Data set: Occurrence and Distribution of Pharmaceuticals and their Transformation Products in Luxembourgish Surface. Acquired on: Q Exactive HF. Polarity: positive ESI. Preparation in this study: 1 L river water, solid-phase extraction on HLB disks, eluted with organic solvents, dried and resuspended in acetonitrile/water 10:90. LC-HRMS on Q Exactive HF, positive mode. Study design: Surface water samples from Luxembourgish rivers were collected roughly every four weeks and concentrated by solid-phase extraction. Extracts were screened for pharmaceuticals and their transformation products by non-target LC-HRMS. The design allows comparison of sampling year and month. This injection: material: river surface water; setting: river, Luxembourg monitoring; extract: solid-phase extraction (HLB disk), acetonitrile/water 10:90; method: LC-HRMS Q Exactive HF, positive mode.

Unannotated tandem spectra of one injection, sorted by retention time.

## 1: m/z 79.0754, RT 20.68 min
61.0109 34
62.0187 8
63.9979 100

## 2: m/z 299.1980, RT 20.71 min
162.9984 31
299.2002 100

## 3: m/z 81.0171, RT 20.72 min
63.0067 20
64.0145 5
65.9938 60
81.0172 100

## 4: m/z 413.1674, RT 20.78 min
90.9768 40
189.0160 5
301.1412 12
345.1803 100
363.1909 36
377.2061 6

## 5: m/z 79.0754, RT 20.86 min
61.0109 34
62.0187 8
63.9979 100

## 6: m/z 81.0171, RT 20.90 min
63.0067 21
64.0145 5
65.9937 60
79.0544 2
81.0172 100

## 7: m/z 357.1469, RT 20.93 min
62.9818 1
80.9551 1
167.9606 1
174.9106 1
326.7415 1
357.1476 100

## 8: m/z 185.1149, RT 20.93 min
76.1029 4
106.0956 4
139.0427 10
157.1019 4
176.8233 4
185.1152 100

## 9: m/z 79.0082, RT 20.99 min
61.0109 34
62.0187 9
63.9979 100

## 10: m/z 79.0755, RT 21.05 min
61.0109 34
62.0187 8
63.9979 100

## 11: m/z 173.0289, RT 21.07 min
116.9664 6
130.9821 10
144.9978 11
156.9981 5
159.0135 100
173.0292 30

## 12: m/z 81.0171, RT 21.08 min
63.0067 21
64.0145 5
65.9938 61
81.0172 100

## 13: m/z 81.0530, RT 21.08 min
63.0067 17
64.0145 4
65.9938 49
81.0530 100

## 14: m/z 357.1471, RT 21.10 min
125.9738 2
208.7717 2
357.1475 100

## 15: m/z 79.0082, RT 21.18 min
61.0109 34
62.0187 8
63.9979 100

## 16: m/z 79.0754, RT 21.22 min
61.0109 34
62.0187 8
63.9979 100

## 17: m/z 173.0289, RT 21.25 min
116.9664 5
130.9821 9
144.9977 12
156.9978 6
159.0134 100
173.0292 29

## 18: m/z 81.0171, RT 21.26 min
63.0067 20
64.0145 5
65.9937 59
81.0172 100

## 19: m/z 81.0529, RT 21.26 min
63.0067 18
64.0145 3
65.9937 51
81.0529 100

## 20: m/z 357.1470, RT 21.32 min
80.9480 3
180.1564 2
357.1476 100

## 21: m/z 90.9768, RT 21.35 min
65.0387 100
68.0945 31

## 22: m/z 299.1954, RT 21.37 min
58.9479 3
122.8613 3
125.0963 2
182.9644 2
230.7406 3
246.7653 3
263.2565 3
270.7588 3
292.9974 2
299.1966 100

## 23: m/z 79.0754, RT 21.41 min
61.0109 35
62.0187 9
63.9979 100

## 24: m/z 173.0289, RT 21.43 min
116.9664 5
130.9821 8
144.9978 10
156.9976 5
159.0135 100
173.0292 25

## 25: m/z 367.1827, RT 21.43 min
90.9769 12
299.1962 100

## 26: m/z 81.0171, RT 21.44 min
63.0067 22
64.0145 5
65.9938 60
81.0173 100

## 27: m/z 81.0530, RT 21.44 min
63.0067 15
64.0145 4
65.9938 41
79.0544 2
81.0530 100

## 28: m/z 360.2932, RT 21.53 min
71.0431 4
83.0857 4
119.0857 5
148.0041 100
173.9837 7
216.0304 8
342.1708 12

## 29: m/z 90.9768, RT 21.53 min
61.9239 21
65.0389 100
68.8796 20

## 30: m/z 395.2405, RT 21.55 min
57.9136 3
62.9820 4
185.0426 31
187.0581 60
219.8842 4
319.2246 8
327.1008 12
368.1355 4
377.2298 6
395.2413 100
